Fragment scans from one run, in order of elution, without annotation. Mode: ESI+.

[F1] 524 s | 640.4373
- 283.2672 (1.00)
- 312.3052 (0.64)
- 129.9848 (0.53)
- 250.1783 (0.51)
- 110.9802 (0.50)
- 539.3459 (0.50)
- 216.9288 (0.49)
- 284.2627 (0.49)
- 285.1102 (0.47)
- 621.0721 (0.47)
- 638.6141 (0.46)
- 141.1285 (0.45)
- 637.5379 (0.44)
- 311.2936 (0.43)
- 351.1967 (0.43)
- 232.7718 (0.41)
- 433.9232 (0.40)
- 483.3044 (0.40)

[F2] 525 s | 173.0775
- 103.0747 (1.00)
- 146.0794 (0.84)
- 154.0668 (0.81)
- 127.9841 (0.79)
- 117.0533 (0.76)
- 128.0494 (0.76)
- 156.0844 (0.74)
- 157.0624 (0.71)
- 157.0847 (0.71)
- 155.0559 (0.69)
- 158.0917 (0.69)
- 159.0919 (0.62)
- 142.0613 (0.57)
- 114.9696 (0.19)
- 128.9971 (0.19)

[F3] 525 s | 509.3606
- 509.3647 (1.00)
- 507.3465 (0.50)
- 238.9856 (0.46)
- 232.0523 (0.41)
- 141.9878 (0.38)
- 116.0520 (0.38)
- 349.1328 (0.35)
- 354.1526 (0.34)
- 371.1657 (0.33)
- 421.3247 (0.33)
- 423.2470 (0.33)
- 506.3429 (0.33)
- 207.8915 (0.32)
- 209.1244 (0.32)
- 372.1901 (0.32)
- 440.7484 (0.31)
- 372.1594 (0.30)
- 175.9543 (0.29)

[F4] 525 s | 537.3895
- 369.2279 (1.00)
- 252.8735 (0.97)
- 502.3055 (0.94)
- 351.2446 (0.89)
- 230.9349 (0.86)
- 300.0054 (0.82)
- 534.8386 (0.77)
- 248.8072 (0.76)
- 323.1674 (0.76)
- 409.7904 (0.65)
- 424.0868 (0.63)
- 502.2386 (0.63)
- 197.9800 (0.61)
- 330.8043 (0.61)
- 534.2220 (0.61)
- 249.1370 (0.60)
- 226.9568 (0.56)
- 385.1759 (0.56)

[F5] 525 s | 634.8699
- 226.9526 (1.00)
- 632.4382 (0.58)
- 283.2744 (0.56)
- 158.9657 (0.54)
- 459.7303 (0.42)
- 256.2745 (0.40)
- 129.9877 (0.39)
- 618.4747 (0.36)
- 306.1660 (0.35)
- 238.9949 (0.34)
- 310.2997 (0.33)
- 229.7659 (0.32)
- 459.0051 (0.32)
- 416.2255 (0.31)
- 391.9551 (0.30)
- 631.4343 (0.30)
- 242.9557 (0.29)
- 311.3004 (0.29)

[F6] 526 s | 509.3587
- 509.3571 (1.00)
- 507.3423 (0.69)
- 155.0603 (0.56)
- 506.3470 (0.51)
- 239.2310 (0.48)
- 139.9268 (0.45)
- 146.0981 (0.45)
- 125.0978 (0.42)
- 256.2226 (0.42)
- 114.0917 (0.41)
- 316.8149 (0.41)
- 218.9415 (0.40)
- 252.8691 (0.39)
- 416.0860 (0.39)
- 469.3200 (0.38)
- 99.8706 (0.37)
- 506.3084 (0.37)
- 351.2061 (0.34)

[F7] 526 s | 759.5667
- 759.5739 (1.00)
- 226.9503 (0.30)
- 647.4507 (0.24)
- 129.9903 (0.21)
- 535.3254 (0.17)
- 423.2005 (0.15)
- 197.9789 (0.12)
- 648.4532 (0.11)
- 265.9612 (0.10)
- 362.9185 (0.10)
- 525.8032 (0.09)
- 651.4798 (0.09)
- 757.4694 (0.09)
- 518.3090 (0.08)
- 177.1067 (0.08)
- 200.9640 (0.08)
- 292.2233 (0.08)
- 649.4646 (0.08)

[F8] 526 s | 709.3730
- 707.4625 (1.00)
- 265.9698 (0.48)
- 512.1560 (0.46)
- 96.9231 (0.40)
- 467.8208 (0.38)
- 311.2962 (0.38)
- 707.3289 (0.38)
- 600.2166 (0.35)
- 706.7468 (0.35)
- 200.9534 (0.34)
- 673.7081 (0.34)
- 266.9575 (0.33)
- 674.3385 (0.33)
- 129.9818 (0.32)
- 158.9607 (0.32)
- 509.2909 (0.32)
- 547.3458 (0.32)
- 694.9340 (0.32)

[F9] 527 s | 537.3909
- 311.1687 (1.00)
- 265.9633 (0.88)
- 221.9675 (0.67)
- 333.2075 (0.60)
- 158.9595 (0.56)
- 199.0984 (0.56)
- 120.0564 (0.55)
- 247.0796 (0.55)
- 321.2443 (0.54)
- 501.2872 (0.54)
- 282.2794 (0.53)
- 535.2879 (0.53)
- 180.1043 (0.52)
- 369.2228 (0.51)
- 371.1649 (0.48)
- 172.1156 (0.46)
- 181.9467 (0.46)
- 197.9758 (0.45)

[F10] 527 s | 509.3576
- 507.3113 (1.00)
- 506.3480 (0.65)
- 509.3638 (0.65)
- 213.0945 (0.45)
- 489.0472 (0.44)
- 291.8055 (0.42)
- 116.0518 (0.40)
- 330.1526 (0.37)
- 451.2682 (0.37)
- 156.0660 (0.36)
- 191.0792 (0.36)
- 274.0975 (0.36)
- 151.9610 (0.34)
- 357.3278 (0.31)
- 481.2617 (0.31)
- 469.3296 (0.30)
- 341.1532 (0.30)
- 462.9571 (0.27)

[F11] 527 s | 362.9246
- 226.9565 (1.00)
- 205.2082 (0.74)
- 284.3101 (0.52)
- 167.9914 (0.46)
- 149.0238 (0.45)
- 158.9634 (0.43)
- 305.1565 (0.43)
- 304.1733 (0.41)
- 360.1060 (0.41)
- 361.3496 (0.41)
- 227.0224 (0.38)
- 361.2059 (0.36)
- 195.1059 (0.33)
- 350.1408 (0.31)

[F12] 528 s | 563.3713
- 563.3783 (1.00)
- 226.9409 (0.31)
- 561.4008 (0.26)
- 158.9633 (0.21)
- 198.2180 (0.21)
- 519.3799 (0.20)
- 281.2974 (0.20)
- 527.5079 (0.20)
- 192.0240 (0.19)
- 560.5220 (0.19)
- 197.1127 (0.19)
- 228.1814 (0.19)
- 294.9589 (0.18)
- 297.9711 (0.18)
- 282.2837 (0.17)
- 561.8341 (0.17)
- 560.0806 (0.17)
- 371.1773 (0.16)

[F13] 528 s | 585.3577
- 325.1773 (1.00)
- 252.8889 (0.91)
- 232.0035 (0.86)
- 335.8582 (0.86)
- 583.3753 (0.86)
- 313.1794 (0.82)
- 582.3911 (0.82)
- 498.2316 (0.80)
- 107.9646 (0.75)
- 283.2644 (0.75)
- 387.1935 (0.75)
- 137.0999 (0.73)
- 226.9529 (0.70)
- 216.9205 (0.68)
- 357.1473 (0.68)
- 530.7354 (0.68)
- 391.3047 (0.66)
- 188.0976 (0.64)

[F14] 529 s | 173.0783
- 157.0913 (1.00)
- 156.0827 (0.81)
- 103.0564 (0.60)
- 128.0696 (0.60)
- 170.0927 (0.55)
- 132.0919 (0.48)
- 145.0730 (0.47)
- 160.0990 (0.47)
- 158.0959 (0.42)
- 159.0875 (0.42)
- 171.0909 (0.40)
- 131.0577 (0.39)
- 144.0680 (0.17)
- 117.8923 (0.11)

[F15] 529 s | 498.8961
- 158.9643 (1.00)
- 108.0846 (0.46)
- 345.2091 (0.40)
- 122.0912 (0.37)
- 233.1054 (0.36)
- 412.1907 (0.34)
- 201.1176 (0.33)
- 226.9529 (0.33)
- 109.0448 (0.32)
- 243.9337 (0.32)
- 247.0771 (0.31)
- 271.1499 (0.31)
- 372.1667 (0.30)
- 172.1234 (0.28)
- 173.1302 (0.28)
- 497.3745 (0.28)
- 277.0911 (0.27)
- 297.7996 (0.27)

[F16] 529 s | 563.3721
- 563.3749 (1.00)
- 158.9626 (0.80)
- 561.3967 (0.46)
- 560.7311 (0.34)
- 272.7516 (0.33)
- 226.9496 (0.31)
- 521.3870 (0.31)
- 320.0192 (0.30)
- 358.1600 (0.27)
- 482.3454 (0.26)
- 251.1230 (0.26)
- 407.8705 (0.25)
- 365.2002 (0.25)
- 455.3067 (0.25)
- 312.3819 (0.24)
- 560.4719 (0.24)
- 111.0428 (0.23)
- 282.2668 (0.23)

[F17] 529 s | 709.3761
- 122.0978 (1.00)
- 707.4479 (1.00)
- 371.1549 (0.67)
- 226.9565 (0.65)
- 707.4866 (0.62)
- 216.9235 (0.59)
- 359.9061 (0.52)
- 709.3797 (0.51)
- 184.8879 (0.48)
- 265.9608 (0.46)
- 176.9562 (0.44)
- 706.8174 (0.44)
- 706.4857 (0.42)
- 148.9316 (0.40)
- 158.9592 (0.40)
- 147.0696 (0.39)
- 668.9656 (0.39)
- 225.1552 (0.38)

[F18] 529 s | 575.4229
- 575.4297 (1.00)
- 573.3910 (0.98)
- 543.3408 (0.56)
- 409.1310 (0.52)
- 573.4839 (0.51)
- 373.2426 (0.50)
- 112.0581 (0.47)
- 228.9609 (0.47)
- 244.2633 (0.46)
- 362.2471 (0.46)
- 129.9822 (0.44)
- 352.8052 (0.43)
- 167.0796 (0.42)
- 573.8332 (0.42)
- 240.9648 (0.40)
- 463.3006 (0.40)
- 453.3807 (0.39)
- 303.7467 (0.37)

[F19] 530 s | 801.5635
- 801.5616 (1.00)
- 226.9520 (0.74)
- 129.9867 (0.57)
- 397.3676 (0.37)
- 196.9201 (0.35)
- 237.0020 (0.33)
- 528.9766 (0.33)
- 798.5343 (0.33)
- 158.9636 (0.32)
- 175.0287 (0.29)
- 446.8106 (0.28)
- 732.1584 (0.28)
- 136.1090 (0.27)
- 218.9155 (0.27)
- 435.8812 (0.27)
- 545.4258 (0.27)
- 666.9133 (0.27)
- 362.9337 (0.27)

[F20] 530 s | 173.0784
- 117.0552 (1.00)
- 159.0946 (0.88)
- 156.0791 (0.56)
- 115.0571 (0.51)
- 158.0963 (0.51)
- 157.0919 (0.48)
- 142.0657 (0.46)
- 143.0591 (0.46)
- 160.0982 (0.44)
- 144.0773 (0.43)
- 118.0673 (0.39)
- 102.0364 (0.34)
- 128.9629 (0.34)
- 145.0772 (0.31)

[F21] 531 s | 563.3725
- 563.3775 (1.00)
- 226.9498 (0.28)
- 158.9628 (0.27)
- 561.4799 (0.22)
- 282.2998 (0.17)
- 561.4067 (0.17)
- 495.1749 (0.17)
- 271.1594 (0.14)
- 385.1788 (0.14)
- 558.6490 (0.14)
- 324.3377 (0.14)
- 429.3029 (0.14)
- 463.8907 (0.14)
- 560.5229 (0.14)
- 329.2560 (0.13)
- 386.1833 (0.13)
- 447.2812 (0.13)
- 371.1647 (0.13)

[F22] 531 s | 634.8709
- 226.9515 (1.00)
- 158.9655 (0.68)
- 564.3728 (0.53)
- 267.9179 (0.49)
- 141.0546 (0.46)
- 226.8064 (0.42)
- 310.3033 (0.41)
- 492.3401 (0.41)
- 545.3971 (0.40)
- 598.3950 (0.40)
- 312.2970 (0.39)
- 597.3633 (0.39)
- 228.9606 (0.38)
- 242.9613 (0.38)
- 240.9547 (0.37)
- 372.2046 (0.37)
- 409.1571 (0.37)
- 598.8863 (0.36)

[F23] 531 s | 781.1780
- 781.1854 (1.00)
- 122.0954 (0.45)
- 226.9492 (0.44)
- 779.4200 (0.44)
- 779.5152 (0.43)
- 433.2998 (0.28)
- 396.3758 (0.27)
- 129.9879 (0.26)
- 534.3449 (0.26)
- 198.1281 (0.26)
- 258.1732 (0.26)
- 778.5854 (0.26)
- 171.1401 (0.25)
- 226.8843 (0.25)
- 341.0058 (0.25)
- 158.9885 (0.25)
- 675.4871 (0.25)
- 107.0709 (0.23)

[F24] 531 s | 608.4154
- 608.4202 (1.00)
- 605.4235 (0.09)
- 606.3878 (0.05)
- 150.0306 (0.04)
- 317.0313 (0.04)
- 595.5065 (0.04)
- 362.4435 (0.04)
- 270.9798 (0.04)
- 227.1962 (0.04)
- 311.3235 (0.04)
- 197.9797 (0.04)
- 344.9682 (0.04)
- 605.8867 (0.04)
- 384.8781 (0.04)
- 426.0184 (0.04)
- 283.2972 (0.04)
- 226.9562 (0.03)
- 255.2477 (0.03)

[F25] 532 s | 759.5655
- 759.5662 (1.00)
- 757.5378 (0.60)
- 647.4508 (0.23)
- 423.1982 (0.21)
- 362.9200 (0.19)
- 341.0184 (0.18)
- 758.0156 (0.17)
- 535.3159 (0.17)
- 158.9645 (0.16)
- 648.4643 (0.14)
- 756.5149 (0.14)
- 483.7794 (0.14)
- 218.9211 (0.13)
- 265.9701 (0.13)
- 283.0326 (0.12)
- 447.7275 (0.11)
- 354.8974 (0.11)
- 712.1546 (0.11)

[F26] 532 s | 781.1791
- 781.1865 (1.00)
- 158.9612 (0.26)
- 778.5706 (0.21)
- 430.9250 (0.18)
- 742.4196 (0.18)
- 122.0162 (0.17)
- 235.9181 (0.17)
- 217.0434 (0.17)
- 614.8504 (0.16)
- 439.1626 (0.16)
- 777.5741 (0.16)
- 122.0989 (0.15)
- 227.9571 (0.15)
- 441.1234 (0.15)
- 199.1329 (0.15)
- 320.1824 (0.15)
- 157.1219 (0.15)
- 329.2451 (0.15)

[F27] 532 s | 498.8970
- 158.9640 (1.00)
- 226.9553 (0.71)
- 107.9645 (0.39)
- 497.3696 (0.32)
- 457.8193 (0.29)
- 368.1531 (0.28)
- 434.2158 (0.27)
- 172.1153 (0.26)
- 120.9895 (0.26)
- 163.0367 (0.25)
- 217.9738 (0.25)
- 397.7241 (0.25)
- 328.2023 (0.24)
- 412.2103 (0.24)
- 344.1480 (0.22)
- 427.9431 (0.22)
- 432.7856 (0.22)
- 454.0540 (0.21)

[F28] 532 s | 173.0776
- 158.1006 (1.00)
- 159.0929 (0.73)
- 146.0967 (0.63)
- 117.0573 (0.60)
- 170.1028 (0.52)
- 116.0517 (0.48)
- 154.0653 (0.47)
- 122.0404 (0.44)
- 145.0800 (0.44)
- 160.0971 (0.43)
- 171.0984 (0.39)
- 118.0629 (0.38)
- 143.0614 (0.34)
- 157.0844 (0.30)

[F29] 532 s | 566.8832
- 158.9665 (1.00)
- 226.9526 (0.78)
- 563.3776 (0.68)
- 564.3775 (0.54)
- 565.3678 (0.36)
- 342.1387 (0.31)
- 122.1240 (0.29)
- 369.2113 (0.28)
- 560.7302 (0.27)
- 564.6023 (0.27)
- 169.1385 (0.26)
- 361.2433 (0.26)
- 313.1698 (0.23)
- 320.8594 (0.23)
- 141.9898 (0.23)
- 233.1202 (0.23)
- 298.3523 (0.22)
- 563.8686 (0.22)

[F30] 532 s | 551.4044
- 551.4110 (1.00)
- 299.3439 (0.83)
- 369.2104 (0.81)
- 240.1279 (0.55)
- 265.9636 (0.53)
- 298.3376 (0.53)
- 313.1761 (0.48)
- 267.3351 (0.44)
- 109.9714 (0.43)
- 548.3758 (0.43)
- 195.2281 (0.42)
- 549.2197 (0.42)
- 549.3643 (0.42)
- 171.0620 (0.40)
- 481.2696 (0.40)
- 525.3337 (0.39)
- 100.1155 (0.38)
- 124.9421 (0.38)

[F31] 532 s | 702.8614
- 226.9512 (1.00)
- 158.9677 (0.62)
- 122.0999 (0.33)
- 312.3040 (0.29)
- 190.1667 (0.26)
- 149.0504 (0.25)
- 453.3079 (0.25)
- 107.0729 (0.25)
- 359.8639 (0.22)
- 610.7365 (0.21)
- 401.2951 (0.20)
- 595.8223 (0.20)
- 243.9364 (0.20)
- 207.9570 (0.20)
- 311.0812 (0.20)
- 430.9063 (0.20)
- 472.3435 (0.20)
- 407.4438 (0.19)

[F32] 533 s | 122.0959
- 107.0755 (1.00)
- 122.0947 (0.55)
- 106.0650 (0.48)
- 120.0817 (0.18)
- 108.9200 (0.15)

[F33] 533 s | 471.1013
- 116.0528 (1.00)
- 173.1186 (0.81)
- 172.1168 (0.76)
- 302.1841 (0.50)
- 469.3869 (0.50)
- 235.9550 (0.50)
- 147.0840 (0.49)
- 422.3663 (0.45)
- 286.0305 (0.44)
- 128.1415 (0.40)
- 172.0606 (0.38)
- 174.1029 (0.35)
- 384.4412 (0.35)
- 469.3410 (0.34)
- 213.0276 (0.33)
- 268.3124 (0.32)
- 270.0235 (0.32)
- 117.9916 (0.31)

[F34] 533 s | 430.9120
- 311.2946 (1.00)
- 312.3043 (0.49)
- 429.3254 (0.45)
- 158.9661 (0.43)
- 309.2797 (0.36)
- 338.1563 (0.34)
- 99.0510 (0.34)
- 188.9912 (0.29)
- 371.1688 (0.29)
- 184.8841 (0.27)
- 158.9886 (0.27)
- 261.1431 (0.26)
- 226.9534 (0.23)
- 269.2260 (0.22)
- 313.9454 (0.22)
- 372.8886 (0.21)
- 182.8932 (0.21)
- 366.2770 (0.20)

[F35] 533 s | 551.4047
- 551.4106 (1.00)
- 369.2154 (0.57)
- 298.3473 (0.50)
- 129.9869 (0.42)
- 299.3468 (0.41)
- 522.7325 (0.41)
- 311.2886 (0.38)
- 426.3351 (0.38)
- 296.3379 (0.36)
- 549.4036 (0.36)
- 549.6166 (0.35)
- 248.9229 (0.34)
- 470.4339 (0.32)
- 221.1827 (0.32)
- 299.3124 (0.32)
- 512.4271 (0.31)
- 216.1238 (0.30)
- 280.2672 (0.29)

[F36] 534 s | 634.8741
- 226.9527 (1.00)
- 409.1412 (0.51)
- 344.2406 (0.47)
- 506.3719 (0.42)
- 633.3665 (0.39)
- 586.4400 (0.38)
- 224.9489 (0.36)
- 169.9446 (0.35)
- 265.9647 (0.35)
- 354.3355 (0.35)
- 505.3021 (0.34)
- 571.3324 (0.34)
- 158.9649 (0.33)
- 240.9587 (0.33)
- 425.1359 (0.32)
- 632.9758 (0.32)
- 200.0322 (0.31)
- 242.9516 (0.31)

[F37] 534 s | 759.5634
- 759.5677 (1.00)
- 757.5451 (0.57)
- 226.9534 (0.45)
- 281.0483 (0.33)
- 371.1631 (0.28)
- 648.4454 (0.27)
- 216.9258 (0.26)
- 535.3350 (0.26)
- 757.4681 (0.23)
- 165.0890 (0.21)
- 680.2599 (0.21)
- 255.1601 (0.20)
- 341.0355 (0.20)
- 554.9487 (0.20)
- 243.0483 (0.19)
- 307.8044 (0.19)
- 418.9334 (0.19)
- 319.0227 (0.19)

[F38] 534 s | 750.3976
- 709.3815 (1.00)
- 710.3859 (0.49)
- 711.3796 (0.44)
- 693.3517 (0.29)
- 712.3917 (0.16)
- 695.3507 (0.11)
- 696.3508 (0.09)
- 631.4280 (0.09)
- 226.9491 (0.09)
- 521.2062 (0.07)
- 653.3308 (0.06)
- 465.1528 (0.06)
- 655.3341 (0.06)
- 694.3518 (0.05)
- 713.3862 (0.05)
- 748.5168 (0.05)
- 265.9837 (0.05)
- 650.4053 (0.05)

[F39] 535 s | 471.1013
- 172.1163 (1.00)
- 116.0528 (0.39)
- 129.9894 (0.29)
- 223.1648 (0.17)
- 172.0191 (0.15)
- 173.1355 (0.14)
- 469.3344 (0.14)
- 110.1387 (0.13)
- 128.1485 (0.13)
- 469.3733 (0.13)
- 471.1079 (0.13)
- 371.3381 (0.13)
- 173.1172 (0.12)
- 184.8853 (0.12)
- 195.1173 (0.12)
- 393.6867 (0.12)
- 416.1888 (0.12)
- 148.0367 (0.11)

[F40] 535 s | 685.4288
- 685.4341 (1.00)
- 158.9624 (0.23)
- 683.4145 (0.21)
- 174.0192 (0.19)
- 226.9717 (0.18)
- 683.5196 (0.16)
- 435.3206 (0.16)
- 411.4196 (0.15)
- 430.9879 (0.15)
- 226.9511 (0.15)
- 185.1072 (0.14)
- 187.0974 (0.14)
- 243.9556 (0.14)
- 297.2744 (0.14)
- 215.1246 (0.14)
- 291.8977 (0.14)
- 632.3160 (0.13)
- 109.1010 (0.13)

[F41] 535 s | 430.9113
- 311.2956 (1.00)
- 312.3016 (0.80)
- 158.9623 (0.68)
- 429.3201 (0.65)
- 386.8768 (0.60)
- 309.2837 (0.40)
- 342.2647 (0.40)
- 226.9507 (0.36)
- 411.1814 (0.36)
- 102.0889 (0.35)
- 429.2543 (0.34)
- 314.1469 (0.31)
- 428.3394 (0.30)
- 342.8356 (0.28)
- 292.1664 (0.27)
- 371.1540 (0.27)
- 360.1706 (0.25)
- 287.1498 (0.24)

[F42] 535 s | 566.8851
- 158.9640 (1.00)
- 226.9543 (0.68)
- 563.3687 (0.65)
- 96.8960 (0.46)
- 565.3732 (0.46)
- 383.2486 (0.42)
- 373.1620 (0.36)
- 527.3348 (0.34)
- 564.3798 (0.33)
- 129.9892 (0.31)
- 128.1417 (0.30)
- 317.0462 (0.30)
- 130.1502 (0.29)
- 327.1978 (0.29)
- 413.0278 (0.28)
- 230.9802 (0.27)
- 238.1187 (0.27)
- 296.9451 (0.27)

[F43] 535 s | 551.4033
- 298.3403 (1.00)
- 330.3953 (0.89)
- 174.1347 (0.87)
- 185.9015 (0.87)
- 209.0841 (0.87)
- 135.0546 (0.80)
- 548.3118 (0.80)
- 549.3403 (0.78)
- 226.9567 (0.77)
- 518.3560 (0.77)
- 184.8934 (0.75)
- 504.2789 (0.70)
- 288.2672 (0.67)
- 299.3498 (0.66)
- 319.8164 (0.66)
- 469.1490 (0.66)
- 369.2075 (0.64)
- 242.9928 (0.63)

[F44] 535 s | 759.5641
- 759.5729 (1.00)
- 158.9687 (0.50)
- 216.9187 (0.42)
- 757.5407 (0.35)
- 362.9279 (0.35)
- 535.3248 (0.29)
- 147.0721 (0.27)
- 673.9376 (0.25)
- 648.4492 (0.24)
- 211.1121 (0.24)
- 758.0365 (0.24)
- 226.9526 (0.23)
- 720.4979 (0.23)
- 221.9771 (0.23)
- 208.0005 (0.22)
- 534.3506 (0.22)
- 282.0731 (0.21)
- 395.2007 (0.21)

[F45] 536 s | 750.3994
- 709.3809 (1.00)
- 710.3799 (0.63)
- 711.3779 (0.59)
- 712.3750 (0.21)
- 331.1468 (0.20)
- 693.3517 (0.20)
- 694.3463 (0.16)
- 226.9513 (0.13)
- 695.3354 (0.12)
- 713.3798 (0.12)
- 678.3091 (0.11)
- 387.2041 (0.11)
- 631.4345 (0.10)
- 747.5729 (0.10)
- 254.8802 (0.09)
- 278.0822 (0.09)
- 441.3032 (0.08)
- 129.9892 (0.08)

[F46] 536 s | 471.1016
- 172.1159 (1.00)
- 116.0521 (0.81)
- 173.1168 (0.49)
- 129.9888 (0.38)
- 236.0466 (0.31)
- 208.0821 (0.30)
- 184.8909 (0.29)
- 172.1504 (0.28)
- 267.1367 (0.28)
- 469.2961 (0.27)
- 123.1135 (0.27)
- 215.1037 (0.27)
- 286.9907 (0.27)
- 329.1765 (0.27)
- 311.3130 (0.26)
- 128.1482 (0.25)
- 140.1554 (0.25)
- 197.9965 (0.24)

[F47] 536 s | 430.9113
- 429.3198 (1.00)
- 311.2968 (0.80)
- 312.3034 (0.76)
- 158.9648 (0.55)
- 158.1464 (0.46)
- 226.9472 (0.45)
- 129.0442 (0.41)
- 137.9026 (0.41)
- 131.9613 (0.40)
- 213.1873 (0.37)
- 314.1321 (0.37)
- 428.3311 (0.34)
- 173.0121 (0.33)
- 311.2497 (0.33)
- 414.2251 (0.32)
- 309.2769 (0.31)
- 429.1667 (0.28)
- 313.3072 (0.26)

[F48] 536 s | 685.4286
- 685.4331 (1.00)
- 263.0665 (0.20)
- 297.2865 (0.20)
- 226.9668 (0.17)
- 242.9221 (0.17)
- 419.1409 (0.16)
- 226.9489 (0.15)
- 413.0107 (0.15)
- 97.0683 (0.15)
- 649.8508 (0.15)
- 682.4830 (0.15)
- 311.2919 (0.14)
- 603.4446 (0.14)
- 681.5786 (0.14)
- 151.0348 (0.14)
- 620.9504 (0.14)
- 174.9258 (0.14)
- 240.1557 (0.14)

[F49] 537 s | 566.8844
- 158.9636 (1.00)
- 563.3731 (0.39)
- 312.3322 (0.37)
- 477.2310 (0.31)
- 532.0516 (0.31)
- 564.3853 (0.31)
- 565.3625 (0.31)
- 162.0142 (0.30)
- 283.2637 (0.29)
- 282.2788 (0.29)
- 369.2143 (0.29)
- 563.8399 (0.28)
- 226.9522 (0.28)
- 528.2801 (0.27)
- 124.8932 (0.26)
- 213.0130 (0.26)
- 157.1194 (0.26)
- 506.1924 (0.25)

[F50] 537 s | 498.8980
- 158.9660 (1.00)
- 496.3346 (0.69)
- 141.1491 (0.50)
- 162.9478 (0.50)
- 388.2512 (0.48)
- 193.1535 (0.46)
- 366.9855 (0.46)
- 226.9472 (0.44)
- 284.2695 (0.42)
- 497.3030 (0.41)
- 227.9528 (0.40)
- 221.1027 (0.39)
- 155.9267 (0.38)
- 354.3053 (0.38)
- 439.1776 (0.38)
- 280.1037 (0.37)
- 374.1846 (0.37)
- 230.9283 (0.36)

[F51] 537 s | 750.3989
- 709.3799 (1.00)
- 693.3433 (0.53)
- 711.3864 (0.52)
- 710.3798 (0.44)
- 712.3838 (0.34)
- 226.9527 (0.32)
- 747.5642 (0.15)
- 694.3536 (0.14)
- 473.1437 (0.14)
- 695.3574 (0.13)
- 175.9749 (0.11)
- 333.0623 (0.11)
- 714.0887 (0.11)
- 158.9658 (0.11)
- 331.2378 (0.11)
- 567.2856 (0.10)
- 377.0929 (0.10)
- 238.7818 (0.09)

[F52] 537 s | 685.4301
- 685.4341 (1.00)
- 226.9563 (0.17)
- 216.9318 (0.17)
- 221.9758 (0.17)
- 122.0951 (0.16)
- 171.0905 (0.15)
- 683.5645 (0.15)
- 158.9690 (0.14)
- 297.2874 (0.14)
- 381.8772 (0.14)
- 417.3131 (0.14)
- 615.3418 (0.14)
- 637.5146 (0.14)
- 233.1413 (0.14)
- 414.1033 (0.14)
- 419.3077 (0.14)
- 343.9595 (0.13)
- 440.2082 (0.13)

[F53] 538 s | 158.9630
- 145.0738 (1.00)
- 146.0917 (0.34)
- 144.0748 (0.29)
- 146.0816 (0.28)
- 130.0658 (0.24)

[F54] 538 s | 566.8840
- 226.9527 (1.00)
- 158.9654 (0.67)
- 565.3811 (0.55)
- 227.9526 (0.45)
- 564.3685 (0.41)
- 469.3805 (0.36)
- 317.1942 (0.34)
- 563.3689 (0.33)
- 369.2038 (0.31)
- 564.3201 (0.30)
- 497.3648 (0.26)
- 256.0826 (0.26)
- 358.2609 (0.25)
- 129.9909 (0.24)
- 230.2602 (0.24)
- 445.2880 (0.24)
- 298.9161 (0.22)
- 461.3262 (0.22)

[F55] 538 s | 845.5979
- 845.5983 (1.00)
- 226.9600 (0.43)
- 673.4586 (0.42)
- 843.6579 (0.39)
- 417.3022 (0.36)
- 279.0921 (0.33)
- 561.3325 (0.32)
- 785.5891 (0.29)
- 158.9637 (0.29)
- 543.3193 (0.29)
- 786.5981 (0.26)
- 207.1008 (0.25)
- 231.0915 (0.25)
- 233.0846 (0.23)
- 449.7805 (0.21)
- 107.9685 (0.21)
- 147.0427 (0.20)
- 175.0704 (0.20)

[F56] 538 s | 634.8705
- 226.9518 (1.00)
- 158.9611 (0.80)
- 227.9590 (0.40)
- 633.3506 (0.27)
- 362.9268 (0.26)
- 418.2569 (0.23)
- 633.2955 (0.19)
- 187.1159 (0.17)
- 311.3127 (0.17)
- 311.2865 (0.17)
- 614.4262 (0.16)
- 159.9736 (0.16)
- 320.8770 (0.16)
- 632.5745 (0.16)
- 198.9609 (0.14)
- 235.1208 (0.14)
- 347.1598 (0.14)
- 296.9408 (0.13)

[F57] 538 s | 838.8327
- 226.9538 (1.00)
- 158.9643 (0.45)
- 362.9252 (0.24)
- 430.9134 (0.19)
- 442.2567 (0.17)
- 413.3422 (0.17)
- 311.1368 (0.16)
- 144.0844 (0.16)
- 256.1749 (0.15)
- 302.8656 (0.15)
- 373.2610 (0.15)
- 495.4182 (0.15)
- 618.3787 (0.15)
- 158.9865 (0.14)
- 282.9487 (0.14)
- 296.9614 (0.14)
- 771.7206 (0.14)
- 418.9410 (0.14)

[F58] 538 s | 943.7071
- 831.5844 (1.00)
- 940.6807 (0.89)
- 226.9523 (0.89)
- 158.9640 (0.61)
- 831.6180 (0.59)
- 941.6758 (0.59)
- 388.8041 (0.56)
- 719.4606 (0.54)
- 832.5726 (0.50)
- 514.8712 (0.46)
- 147.9952 (0.43)
- 430.9330 (0.41)
- 495.1746 (0.41)
- 495.2088 (0.41)
- 265.9705 (0.39)
- 374.8969 (0.39)
- 832.6451 (0.39)
- 159.1063 (0.38)

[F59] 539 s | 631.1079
- 158.9634 (1.00)
- 226.9510 (0.60)
- 628.3964 (0.33)
- 220.2160 (0.26)
- 629.4061 (0.26)
- 629.3557 (0.25)
- 284.2666 (0.24)
- 628.6274 (0.24)
- 629.5626 (0.24)
- 599.9012 (0.23)
- 102.1029 (0.22)
- 585.4721 (0.21)
- 352.8947 (0.20)
- 414.2986 (0.20)
- 628.4528 (0.20)
- 631.1079 (0.20)
- 232.2917 (0.20)
- 493.1360 (0.20)

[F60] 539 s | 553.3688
- 550.6272 (1.00)
- 551.6303 (0.68)
- 199.1776 (0.41)
- 200.0971 (0.40)
- 313.1760 (0.40)
- 551.4016 (0.40)
- 551.3618 (0.36)
- 227.9681 (0.35)
- 551.4495 (0.35)
- 105.0378 (0.34)
- 314.1890 (0.34)
- 299.3574 (0.34)
- 406.7336 (0.32)
- 226.9536 (0.31)
- 364.2726 (0.31)
- 175.9594 (0.30)
- 326.3089 (0.30)
- 122.0956 (0.30)

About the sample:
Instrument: maXis
Method: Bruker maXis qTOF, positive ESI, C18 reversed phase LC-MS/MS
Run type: standard
Material: natural product library compound MLS002473214
Dataset: NIH Natural Products Library
MassIVE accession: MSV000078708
